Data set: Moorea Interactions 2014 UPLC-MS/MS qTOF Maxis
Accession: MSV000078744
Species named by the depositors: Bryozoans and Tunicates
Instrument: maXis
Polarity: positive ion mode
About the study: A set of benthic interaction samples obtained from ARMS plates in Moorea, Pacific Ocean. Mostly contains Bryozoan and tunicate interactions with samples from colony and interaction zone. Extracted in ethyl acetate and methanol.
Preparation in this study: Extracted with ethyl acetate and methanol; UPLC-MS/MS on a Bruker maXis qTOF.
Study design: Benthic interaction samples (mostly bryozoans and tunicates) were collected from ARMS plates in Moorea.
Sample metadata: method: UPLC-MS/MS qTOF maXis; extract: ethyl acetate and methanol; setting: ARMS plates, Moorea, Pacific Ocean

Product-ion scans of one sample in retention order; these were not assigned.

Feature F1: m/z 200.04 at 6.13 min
Ion m/z,abundance (%)
138.84,100
120.85,64
174.83,53
122.85,37
176.83,37
156.84,35
155.96,28
163.34,28
199.84,26
154.04,24
160.84,24
69.80,23
116.88,23
124.01,22
139.92,22
141.85,22
81.59,21
176.82,21
118.99,20
127.96,20
176.76,20
140.85,19
147.94,19
158.84,18
174.81,18
175.83,18
185.75,18
104.98,17

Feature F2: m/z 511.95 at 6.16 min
Ion m/z,abundance (%)
183.92,100
104.02,72
254.33,30
129.16,29
324.91,28
430.09,28
254.96,27
124.90,26
131.66,26
172.42,26
172.87,26
157.88,26
152.62,25
203.97,25
266.00,25
387.73,25
411.47,25
184.92,24
131.72,23
251.83,23
327.92,23
466.75,23
287.47,22
296.95,22
358.58,22
380.81,22
398.55,22
284.87,21

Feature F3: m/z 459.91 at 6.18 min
Ion m/z,abundance (%)
157.96,100
398.01,81
418.92,75
457.03,72
176.85,60
416.90,55
49.37,47
166.40,47
458.04,45
194.85,43
285.98,43
138.42,41
398.90,40
293.73,38
172.54,38
208.90,36
235.45,35
338.99,35
95.01,34
186.93,34
57.45,33
340.90,33
450.84,33
251.92,33
368.69,33
282.84,32
379.60,32
156.98,31

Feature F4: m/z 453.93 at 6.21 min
Ion m/z,abundance (%)
313.02,100
314.02,70
282.06,54
398.01,44
173.89,35
157.95,34
354.20,32
449.98,32
270.59,32
147.41,31
293.63,30
328.65,30
396.51,30
388.04,29
208.91,29
280.05,28
139.00,27
321.99,27
125.03,26
433.64,26
114.97,25
167.94,25
183.92,25
453.92,25
239.05,24
260.95,24
262.56,24
292.69,24

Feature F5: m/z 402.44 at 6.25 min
Ion m/z,abundance (%)
400.05,100
340.90,73
402.06,42
402.46,24
220.76,19
140.90,19
218.97,19
289.94,18
268.24,18
292.93,17
338.07,17
369.22,17
223.59,16
252.99,16
338.78,16
341.91,16
339.07,15
323.42,15
362.58,15
321.98,15
222.40,14
291.41,14
223.92,14
316.61,14
372.70,14
222.00,14
268.96,14
166.56,13

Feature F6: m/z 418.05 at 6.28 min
Ion m/z,abundance (%)
418.05,100
356.07,66
312.07,56
104.02,42
417.93,26
131.99,22
177.30,21
201.91,21
166.98,21
183.93,20
226.97,20
311.84,20
178.89,19
415.85,19
342.93,19
131.97,18
203.03,18
330.08,18
355.85,18
378.86,18
414.86,18
173.97,18
145.98,17
184.93,17
230.74,17
376.01,17
390.58,17
164.96,17

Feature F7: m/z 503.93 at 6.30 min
Ion m/z,abundance (%)
444.91,100
445.91,46
104.02,33
442.89,17
163.88,16
339.02,15
443.89,14
300.19,13
418.93,13
504.03,13
350.92,12
257.81,12
255.56,12
355.87,12
365.55,12
400.06,12
154.24,12
200.04,11
321.95,11
386.85,11
162.65,11
400.80,11
427.83,11
190.83,11
289.82,11
337.82,11
370.86,11
351.01,10

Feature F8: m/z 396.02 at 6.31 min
Ion m/z,abundance (%)
396.02,100
296.06,16
172.82,13
354.66,13
114.98,12
104.03,12
180.98,11
264.06,11
108.98,11
380.46,11
256.69,10
126.88,10
187.07,10
221.52,10
168.97,10
214.74,10
302.94,10
393.89,10
138.89,10
249.05,9
134.05,9
166.88,9
66.52,9
74.43,9
347.46,9
395.94,9
70.23,9
156.92,9

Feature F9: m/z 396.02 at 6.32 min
Ion m/z,abundance (%)
396.02,100
351.85,13
356.86,10
255.03,7
129.42,7
149.89,7
110.86,7
247.96,7
159.95,7
296.06,7
98.90,6
214.85,6
313.83,6
393.02,6
350.84,6
359.63,6
125.70,6
136.92,6
296.09,6
262.90,6
392.69,6
208.85,6
239.27,6
248.73,6
315.80,6
372.26,6
150.05,5
242.09,5

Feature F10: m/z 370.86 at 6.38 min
Ion m/z,abundance (%)
312.07,100
324.06,59
368.12,36
140.16,24
180.36,24
154.89,22
271.06,22
95.01,18
129.98,18
49.47,17
312.01,17
257.38,17
354.05,17
128.98,17
136.88,17
285.90,16
195.86,16
217.62,16
96.38,16
100.41,16
120.93,16
251.73,16
326.06,16
368.04,16
54.64,15
265.96,15
138.42,15
175.01,15

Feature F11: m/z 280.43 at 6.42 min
Ion m/z,abundance (%)
138.42,100
183.93,72
148.41,63
210.80,60
154.82,59
118.82,47
136.82,44
157.41,44
269.45,36
129.42,36
184.54,36
124.90,34
192.80,34
172.81,33
147.42,32
120.42,29
166.41,29
173.90,29
223.82,29
258.43,29
149.01,28
184.93,28
210.77,28
246.85,28
145.89,28
130.97,27
224.92,27
54.10,27

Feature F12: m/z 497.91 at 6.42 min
Ion m/z,abundance (%)
183.93,100
458.87,38
495.94,33
167.84,29
104.02,27
436.89,27
266.90,25
395.51,25
208.95,25
154.88,24
302.84,24
332.78,23
235.98,23
435.93,23
167.87,22
418.84,22
289.43,22
301.88,22
450.45,22
436.57,21
105.03,21
139.95,21
314.84,21
494.86,21
105.96,20
245.46,20
339.02,20
211.88,20

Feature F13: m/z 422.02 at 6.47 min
Ion m/z,abundance (%)
422.02,100
318.62,10
157.41,10
155.37,10
249.93,9
155.43,9
392.48,9
73.04,8
147.01,8
153.01,8
388.97,8
152.93,7
218.52,7
250.99,7
238.73,7
260.42,7
136.97,7
422.08,7
362.96,7
378.03,7
252.64,7
220.82,6
286.32,6
332.90,6
422.15,6
148.45,6
228.79,6
247.00,6

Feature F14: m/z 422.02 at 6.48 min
Ion m/z,abundance (%)
422.02,100
129.42,10
271.63,8
236.29,8
280.70,8
151.85,7
320.61,7
134.90,7
191.57,7
210.93,7
182.91,7
207.96,6
302.99,6
125.93,6
183.82,6
255.05,6
418.83,6
224.75,6
276.48,6
284.94,6
190.89,6
194.87,5
160.97,5
210.81,5
332.57,5
419.47,5
403.97,5
419.85,5

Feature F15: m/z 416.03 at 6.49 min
Ion m/z,abundance (%)
324.07,100
368.06,85
326.08,70
416.03,65
100.98,45
242.73,40
122.79,39
184.93,39
408.95,37
97.03,36
256.06,36
280.90,34
161.98,33
192.80,33
298.90,33
117.99,32
167.98,32
203.85,30
312.89,30
208.29,30
235.29,30
255.65,30
299.56,30
382.04,30
131.99,29
198.99,29
242.87,29
162.81,28

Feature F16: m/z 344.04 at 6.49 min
Ion m/z,abundance (%)
283.04,100
183.92,81
214.94,64
113.01,57
251.72,57
230.06,54
186.38,53
342.09,53
192.74,52
194.33,52
152.93,50
254.72,50
106.00,48
112.97,48
344.07,42
131.84,41
135.01,41
242.01,41
188.97,40
341.05,40
250.75,39
180.80,38
78.49,37
190.93,36
294.67,36
282.33,35
298.07,33
288.65,32

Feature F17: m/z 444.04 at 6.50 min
Ion m/z,abundance (%)
444.04,100
382.06,69
383.06,26
338.07,19
418.83,11
277.35,10
180.97,10
371.20,10
120.43,10
320.91,9
104.16,9
379.51,9
418.88,8
260.95,8
56.24,8
246.50,8
201.33,8
145.99,8
240.73,8
338.88,8
422.45,8
250.94,8
187.85,7
225.98,7
321.82,7
362.57,7
418.93,7
428.87,7

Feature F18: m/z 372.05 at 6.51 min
Ion m/z,abundance (%)
324.06,100
372.04,40
354.05,23
325.07,22
151.96,16
117.99,15
274.86,14
220.05,14
121.99,13
182.93,13
326.07,13
186.87,13
314.95,13
194.75,12
251.91,12
124.91,12
151.99,12
196.33,12
340.96,12
118.84,12
200.00,12
354.59,12
368.76,11
197.33,11
111.02,11
312.11,11
356.06,11
238.93,11

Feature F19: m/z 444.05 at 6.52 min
Ion m/z,abundance (%)
382.06,100
444.04,82
162.82,20
418.84,20
384.06,19
187.85,17
276.85,17
383.06,16
227.28,15
159.83,14
298.28,14
122.00,14
146.01,14
348.09,14
205.64,13
129.42,13
431.90,13
317.27,13
166.40,12
383.11,12
304.65,12
339.07,12
419.88,12
441.88,12
287.87,11
303.46,11
356.61,11
373.28,11

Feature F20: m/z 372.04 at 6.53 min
Ion m/z,abundance (%)
324.06,100
372.04,73
117.99,42
325.06,34
61.36,30
310.81,27
176.72,26
265.76,26
269.95,26
297.26,25
284.94,23
353.65,23
289.52,22
326.07,22
312.07,21
170.89,20
267.04,20
354.61,20
121.98,20
101.97,19
326.55,19
230.03,19
144.98,18
183.93,18
320.64,18
111.88,18
250.89,18
213.51,17

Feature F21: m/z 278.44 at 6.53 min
Ion m/z,abundance (%)
138.42,100
183.93,92
260.45,78
157.41,73
129.42,68
166.41,57
104.02,49
220.93,46
268.45,43
136.82,42
239.84,38
191.40,37
241.87,37
212.77,35
216.77,35
178.19,34
274.92,33
91.62,33
248.80,33
59.37,32
112.90,32
148.91,32
184.82,32
271.83,32
147.42,31
261.75,31
47.05,30
118.83,30

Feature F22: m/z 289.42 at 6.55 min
Ion m/z,abundance (%)
104.02,100
136.82,93
183.93,89
156.39,77
259.94,61
116.92,59
138.47,59
173.96,57
138.42,56
226.91,56
287.08,56
235.81,55
278.73,55
120.42,54
71.05,53
192.80,53
157.42,52
210.80,50
252.73,50
237.80,49
270.75,49
73.84,48
105.96,48
155.91,48
249.70,48
252.44,47
148.42,46
166.41,46

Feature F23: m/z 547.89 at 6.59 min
Ion m/z,abundance (%)
183.93,100
333.00,62
432.43,26
406.98,25
292.94,23
545.84,22
137.02,21
388.24,21
176.97,21
104.02,20
348.97,20
341.03,19
492.82,19
265.93,19
329.62,19
456.85,19
232.92,18
234.94,18
465.03,18
506.45,18
350.71,18
256.76,18
407.03,18
407.99,18
460.88,18
484.39,18
226.53,17
438.70,17

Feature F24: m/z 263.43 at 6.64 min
Ion m/z,abundance (%)
154.81,100
136.82,85
118.82,57
124.92,52
215.89,46
212.72,44
208.23,42
261.93,42
195.48,41
203.77,41
172.81,40
190.79,40
46.42,39
259.87,39
260.92,37
134.83,34
149.22,34
144.98,32
242.86,32
183.86,30
69.85,29
229.98,26
72.39,25
183.93,25
260.96,7

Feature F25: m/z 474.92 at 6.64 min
Ion m/z,abundance (%)
430.90,100
176.85,66
432.92,57
431.91,38
412.91,36
235.96,27
145.88,25
194.84,23
190.43,21
98.29,19
364.85,18
423.01,18
287.32,17
302.74,16
430.98,16
207.73,16
53.52,16
252.98,16
237.95,15
163.88,15
308.85,15
464.85,15
82.60,15
361.87,15
244.13,14
280.97,14
345.96,14
413.91,14

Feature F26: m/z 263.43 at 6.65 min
Ion m/z,abundance (%)
136.82,100
154.82,61
178.77,28
190.82,27
138.42,27
180.91,24
220.25,24
215.75,22
134.83,21
118.83,20
172.81,20
210.72,20
169.78,19
155.90,19
204.91,17
192.80,17
241.87,17
210.80,16
256.74,16
193.80,16
200.84,15
260.91,15
176.82,14
236.75,13
211.00,12
220.70,12
239.06,8
50.64,7

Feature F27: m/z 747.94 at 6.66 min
Ion m/z,abundance (%)
183.92,100
563.09,54
152.14,31
76.43,31
225.08,30
564.09,30
388.73,28
167.94,27
297.01,26
395.65,26
408.68,26
747.81,26
124.90,26
565.08,26
258.96,25
131.96,25
210.99,25
396.67,25
473.98,25
571.80,25
311.00,24
432.05,24
745.78,24
78.77,24
495.86,24
451.03,23
641.71,23
675.89,23

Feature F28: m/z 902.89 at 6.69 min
Ion m/z,abundance (%)
451.95,100
452.95,64
104.03,60
763.25,39
562.79,35
433.98,35
549.81,34
450.84,32
546.31,30
351.01,30
787.97,28
293.01,27
764.92,27
608.69,26
297.01,25
800.96,25
821.36,25
276.95,25
298.06,25
452.99,25
585.20,25
550.01,24
622.91,23
812.07,23
236.94,22
433.94,22
551.86,22
461.90,22

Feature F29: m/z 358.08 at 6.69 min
Ion m/z,abundance (%)
358.07,100
340.09,40
324.11,34
339.98,34
104.02,33
202.28,32
314.05,32
222.93,31
106.00,30
296.10,28
50.31,27
48.95,27
358.12,27
338.05,26
236.94,25
256.97,22
341.07,22
346.63,22
313.07,22
316.74,22
259.98,21
270.06,19
286.73,19
281.08,18
286.22,17
358.31,17
342.08,17
242.90,16

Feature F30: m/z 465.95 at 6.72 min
Ion m/z,abundance (%)
294.08,100
154.88,38
462.92,23
312.07,20
438.14,18
63.57,15
174.86,15
372.93,14
77.55,14
304.42,14
123.92,13
252.59,13
385.98,13
183.91,13
168.86,12
434.81,12
307.36,12
463.93,12
112.90,12
125.92,12
247.00,12
295.08,12
298.70,12
419.83,12
447.96,12
425.97,11
158.83,11
261.01,11

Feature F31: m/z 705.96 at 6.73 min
Ion m/z,abundance (%)
183.92,100
184.93,41
134.89,16
282.11,16
472.45,15
364.89,15
180.20,14
258.93,14
345.91,14
193.05,14
223.93,14
261.05,14
118.14,14
166.97,14
325.00,13
631.16,13
111.09,12
115.45,12
124.89,12
308.90,12
644.39,12
120.97,12
181.95,12
388.95,12
395.12,12
412.93,12
163.89,11
291.03,11

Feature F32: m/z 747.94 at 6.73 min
Ion m/z,abundance (%)
563.08,100
564.08,58
183.93,56
113.04,53
561.07,40
152.52,33
203.92,27
350.88,26
395.66,26
122.98,25
183.07,25
194.98,25
184.92,24
442.98,23
622.24,23
154.77,22
252.93,22
349.98,22
360.59,22
360.99,22
731.49,22
61.06,22
177.86,22
293.54,22
353.00,22
448.87,22
587.26,22
350.96,21

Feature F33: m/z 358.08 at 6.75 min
Ion m/z,abundance (%)
358.08,100
112.90,23
188.33,21
310.10,20
356.05,20
89.00,19
340.10,19
142.95,19
341.08,19
154.87,18
102.01,18
255.86,18
339.07,18
322.85,17
261.70,17
275.84,17
315.09,16
282.08,16
158.86,16
334.94,16
211.84,14
316.74,14
246.85,14
296.09,14
320.64,14
258.70,13
264.05,13
314.12,13

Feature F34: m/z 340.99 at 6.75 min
Ion m/z,abundance (%)
152.93,100
105.99,50
202.79,49
155.69,47
230.07,44
157.41,43
234.71,43
316.74,43
322.96,43
196.92,40
284.22,40
123.22,38
236.04,38
229.91,37
109.01,36
226.88,36
145.18,35
257.69,34
270.06,34
282.09,34
336.73,34
44.98,33
310.05,33
329.63,33
174.04,32
334.74,32
283.03,30
339.05,30

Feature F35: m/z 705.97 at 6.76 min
Ion m/z,abundance (%)
183.92,100
356.87,16
614.40,14
387.93,14
97.41,13
566.35,13
95.01,13
155.99,13
386.89,13
388.93,13
374.88,12
128.95,12
334.92,12
341.99,12
344.06,12
184.93,11
276.95,11
432.81,11
569.88,11
582.73,11
45.16,11
390.90,11
57.21,10
452.86,10
456.41,10
101.15,10
185.96,10
381.04,10

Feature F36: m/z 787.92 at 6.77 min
Ion m/z,abundance (%)
183.93,100
787.91,70
728.89,53
729.90,39
731.91,25
470.91,22
205.95,18
645.09,17
60.15,17
146.87,15
207.83,15
294.87,15
723.11,15
658.64,14
788.04,14
730.89,14
787.85,14
335.91,14
607.00,14
625.89,14
627.83,14
164.58,13
185.92,13
787.80,13
785.40,13
119.32,12
512.67,12
560.34,12

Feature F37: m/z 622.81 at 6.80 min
Ion m/z,abundance (%)
622.81,100
301.90,54
341.03,50
282.79,46
202.89,46
176.85,41
460.89,40
348.90,36
264.79,34
380.99,34
442.89,33
296.02,33
483.45,32
471.38,28
340.93,28
366.87,28
308.93,27
143.02,27
60.72,26
462.77,26
264.05,25
300.90,25
152.94,23
356.78,23
437.00,23
302.96,23
368.60,22
574.32,22

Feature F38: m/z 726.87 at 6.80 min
Ion m/z,abundance (%)
726.87,100
183.93,47
121.00,27
298.96,22
163.87,21
556.07,20
189.94,20
350.59,20
238.94,19
367.04,19
523.04,19
588.51,19
725.13,19
297.00,19
146.86,18
387.94,18
626.73,18
139.21,18
462.87,18
575.96,18
365.66,17
574.50,17
583.34,17
723.89,17
406.97,17
726.95,17
340.93,17
404.90,16

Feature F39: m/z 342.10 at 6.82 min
Ion m/z,abundance (%)
342.09,100
174.04,22
230.06,14
260.71,13
239.84,12
213.92,11
286.64,11
176.33,11
133.01,10
226.07,10
338.61,10
196.94,9
205.16,9
70.19,9
204.77,9
286.08,9
294.07,9
106.96,8
175.05,8
91.32,8
157.96,8
192.80,8
298.11,8
322.36,8
137.01,8
136.82,8
274.92,7
331.21,7

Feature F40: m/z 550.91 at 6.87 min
Ion m/z,abundance (%)
550.91,100
183.92,26
374.60,16
220.76,14
490.39,13
288.71,13
478.85,11
123.02,11
336.97,11
100.15,11
454.33,11
343.04,10
550.78,10
238.90,10
257.06,10
400.13,10
409.44,10
348.59,9
462.89,9
473.53,9
504.83,9
322.90,9
344.59,9
410.97,9
460.86,9
490.89,9
45.10,9
300.89,9

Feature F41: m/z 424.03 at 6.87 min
Ion m/z,abundance (%)
424.03,100
323.28,31
190.88,29
293.01,29
327.55,29
419.93,29
347.92,28
228.82,28
385.97,28
340.89,27
404.94,27
156.40,26
235.92,26
314.93,26
320.62,26
152.97,26
54.74,25
143.96,25
191.00,24
209.91,24
363.00,24
113.89,24
212.95,24
296.95,24
333.60,24
223.78,23
128.89,22
178.02,22

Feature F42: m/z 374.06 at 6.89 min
Ion m/z,abundance (%)
326.07,100
374.06,52
117.99,39
328.08,30
356.59,28
240.69,27
339.07,27
103.99,26
326.36,26
232.87,25
205.96,24
189.36,24
311.04,24
106.00,23
169.17,23
226.77,23
244.97,23
313.95,23
276.67,23
226.88,22
124.90,22
355.59,21
312.07,20
184.93,20
294.08,19
310.13,19
327.08,19
368.96,19

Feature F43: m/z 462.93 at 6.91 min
Ion m/z,abundance (%)
462.93,100
294.08,54
312.07,22
154.89,14
352.03,11
136.70,10
234.94,10
251.44,9
273.73,9
295.09,9
363.50,8
398.97,8
292.12,8
146.96,8
57.23,8
198.80,7
313.44,7
394.53,7
432.86,7
207.96,7
404.68,7
110.95,7
162.88,7
220.88,7
221.94,7
322.62,7
353.71,7
185.93,7

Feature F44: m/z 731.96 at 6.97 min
Ion m/z,abundance (%)
183.93,100
731.95,25
727.92,10
143.16,8
136.31,8
249.93,8
218.57,8
109.16,7
60.02,7
574.87,7
53.99,7
127.05,7
164.98,7
451.84,7
296.70,7
405.36,7
162.98,6
387.94,6
668.93,6
348.88,6
436.00,6
594.33,6
64.28,6
184.93,6
531.93,6
316.95,6
346.87,6
268.92,6

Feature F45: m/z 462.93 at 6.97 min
Ion m/z,abundance (%)
294.08,100
462.92,93
317.93,59
312.07,55
151.12,52
405.42,45
349.89,45
281.90,44
205.87,42
321.13,42
355.12,41
205.95,40
230.16,40
379.58,40
388.84,40
460.03,40
169.96,39
340.93,39
86.69,38
183.97,37
283.46,36
196.97,36
440.05,36
460.85,36
216.93,35
447.96,35
198.90,34
232.88,34

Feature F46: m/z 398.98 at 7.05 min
Ion m/z,abundance (%)
398.98,100
340.91,35
164.89,21
254.66,21
91.05,20
155.10,20
246.84,20
147.92,19
291.93,19
320.95,19
58.56,18
160.96,18
176.86,18
243.85,18
288.65,18
187.36,17
66.86,16
162.82,16
212.06,16
210.88,15
330.13,15
193.38,15
302.64,15
237.92,15
212.75,14
281.88,14
292.94,14
341.91,14

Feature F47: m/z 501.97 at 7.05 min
Ion m/z,abundance (%)
200.04,100
204.85,31
288.90,30
433.85,28
158.84,27
252.47,27
396.86,27
108.86,26
379.96,26
239.88,25
368.59,25
378.94,24
201.04,24
346.71,24
137.03,23
292.94,23
232.96,23
262.94,22
500.06,22
450.85,22
112.37,21
135.01,21
346.00,21
415.80,21
418.90,21
474.30,21
400.47,21
486.94,21

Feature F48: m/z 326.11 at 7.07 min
Ion m/z,abundance (%)
326.11,100
194.96,44
186.07,41
280.71,39
192.76,37
122.99,36
140.81,32
326.15,31
110.89,29
152.82,28
257.88,28
180.95,26
248.71,26
185.74,25
50.80,24
318.74,24
221.96,23
305.84,22
186.35,21
211.95,21
186.25,20
209.91,19
235.74,16
186.28,15
146.46,12
215.66,11
323.25,11
192.24,10

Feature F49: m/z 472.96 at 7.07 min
Ion m/z,abundance (%)
472.96,100
134.97,26
266.25,25
351.99,23
134.89,22
262.93,22
267.93,22
144.94,21
109.01,21
139.02,20
214.86,19
324.95,19
243.91,19
362.89,19
455.85,19
304.86,18
152.89,18
330.94,18
207.90,17
405.96,17
196.92,17
278.91,17
295.00,17
338.95,17
200.84,17
325.95,17
50.58,16
164.92,16

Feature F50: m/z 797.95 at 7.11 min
Ion m/z,abundance (%)
183.92,100
740.88,16
794.96,13
797.96,11
741.93,11
76.99,9
164.81,9
88.89,7
445.90,7
452.50,7
576.90,7
514.86,7
360.59,6
795.91,6
57.72,6
138.93,6
246.96,6
751.86,6
763.86,6
572.36,6
618.05,6
183.36,6
393.91,6
504.91,6
787.92,6
798.08,6
405.96,6
611.04,6

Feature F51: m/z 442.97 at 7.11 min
Ion m/z,abundance (%)
442.97,100
272.21,34
105.00,28
183.92,28
282.43,28
264.44,25
366.88,25
308.45,23
251.92,23
284.96,22
344.57,22
331.95,22
159.91,21
253.45,21
319.64,21
320.96,21
408.56,21
280.68,20
190.85,20
290.63,20
396.86,20
332.93,19
413.96,19
53.25,19
234.87,19
342.90,19
99.99,18
186.76,18
